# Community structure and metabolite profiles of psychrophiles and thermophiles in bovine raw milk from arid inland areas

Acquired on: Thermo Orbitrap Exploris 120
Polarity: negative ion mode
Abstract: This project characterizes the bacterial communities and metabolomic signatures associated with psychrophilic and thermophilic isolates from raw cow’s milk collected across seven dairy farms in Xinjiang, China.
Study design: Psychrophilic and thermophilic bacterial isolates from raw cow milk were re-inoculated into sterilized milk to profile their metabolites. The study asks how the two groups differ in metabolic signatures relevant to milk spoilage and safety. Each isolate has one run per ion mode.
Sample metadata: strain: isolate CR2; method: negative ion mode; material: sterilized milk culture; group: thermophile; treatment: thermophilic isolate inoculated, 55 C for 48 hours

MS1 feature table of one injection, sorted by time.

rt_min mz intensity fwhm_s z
5.86 599.3210 4.2e4 4 -
5.86 571.3382 3.8e4 3 -
5.86 515.0610 3.2e4 9 -
5.86 419.0514 2.8e4 4 -
5.86 561.1938 1.6e5 2 1
5.86 465.0572 5.9e4 41 -
5.86 891.1774 5.8e4 6 -
5.86 663.3915 4.9e4 18 -
5.86 522.0669 3.8e4 13 -
5.87 453.1993 1.8e5 2 1
5.87 518.0841 1.7e5 29 -
5.87 863.4070 5.9e4 2 -
5.87 389.2914 4.9e4 6 -
5.87 637.2869 4.1e4 9 -
5.87 350.0407 3.0e4 3 -
5.87 575.0533 2.7e5 38 1
5.87 269.0461 1.3e5 2 1
5.87 404.1876 1.1e5 44 -
5.87 592.3291 6.4e4 3 -
5.87 743.4398 6.1e4 3 -
5.87 585.0820 4.8e4 32 -
5.87 619.3483 4.0e4 2 -
5.87 929.6064 3.4e4 5 -
5.87 713.1300 3.2e4 2 -
5.87 428.2062 2.3e4 3 -
5.88 656.1130 1.5e5 3 1
5.88 482.0470 8.7e4 35 -
5.88 382.9870 5.5e4 2 -
5.88 299.0270 4.0e4 2 -
5.88 153.0197 3.8e4 8 -
5.88 725.0703 3.1e4 2 -
5.88 368.1954 2.5e4 2 -
5.88 269.0825 2.5e5 3 1
5.88 885.4689 9.5e4 5 -
5.88 309.2079 9.4e4 5 -
5.88 607.2938 4.2e4 7 -
5.88 469.2126 4.0e4 4 -
5.88 405.3043 3.6e4 4 -
5.88 487.2095 3.5e4 1 -
5.88 411.3849 3.2e4 4 -
